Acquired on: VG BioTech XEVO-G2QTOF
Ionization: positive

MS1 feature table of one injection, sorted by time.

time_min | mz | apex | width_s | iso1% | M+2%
4.08 | 503.243 | 5.7e2 | 2 | - | -
4.08 | 207.135 | 4.6e2 | 1 | - | -
4.08 | 211.171 | 5.5e2 | 1 | - | -
4.08 | 205.123 | 4.7e2 | 2 | - | -
4.08 | 135.117 | 4.2e2 | 4 | - | -
4.09 | 182.190 | 1.0e3 | 4 | - | -
4.09 | 666.227 | 5.0e2 | 1 | 64 | -
4.09 | 158.959 | 4.2e2 | 0 | - | -
4.09 | 173.133 | 6.2e2 | 4 | - | -
4.10 | 193.157 | 5.8e2 | 3 | - | -
4.10 | 924.321 | 5.2e2 | 1 | - | -
4.10 | 534.268 | 5.4e2 | 1 | - | -
4.11 | 899.214 | 1.1e3 | 4 | 26 | -
4.11 | 289.062 | 6.7e2 | 1 | - | -
4.11 | 578.322 | 1.1e3 | 1 | - | -
4.11 | 227.182 | 6.4e2 | 1 | - | -
4.11 | 173.131 | 6.0e2 | 1 | - | -
4.11 | 110.020 | 6.1e2 | 6 | - | -
4.11 | 1345.313 | 4.2e2 | 2 | - | -
4.12 | 285.040 | 5.1e2 | 1 | - | -
4.12 | 193.162 | 4.4e2 | 2 | - | -
4.12 | 571.218 | 1.1e3 | 3 | - | -
4.12 | 149.133 | 5.1e2 | 4 | - | -
4.12 | 182.985 | 4.7e2 | 3 | - | -
4.12 | 578.317 | 1.2e3 | 2 | - | -
4.12 | 535.274 | 5.1e2 | 3 | 41 | -
4.12 | 534.257 | 6.7e2 | 1 | - | -
4.12 | 667.221 | 5.2e2 | 1 | 47 | -
4.13 | 210.154 | 7.3e2 | 1 | - | -
4.13 | 982.371 | 8.7e2 | 1 | - | -
4.13 | 373.218 | 5.0e2 | 1 | - | -
4.13 | 373.223 | 4.6e2 | 2 | - | -
4.13 | 899.228 | 9.7e2 | 1 | - | -
4.14 | 315.146 | 7.7e2 | 1 | - | -
4.14 | 447.094 | 9.3e2 | 3 | - | -
4.14 | 315.138 | 7.0e2 | 1 | - | -
4.15 | 578.308 | 4.0e2 | 1 | - | -
4.16 | 315.144 | 9.2e2 | 1 | - | -
4.16 | 285.038 | 6.4e2 | 3 | - | -
4.16 | 448.100 | 5.3e2 | 2 | - | -
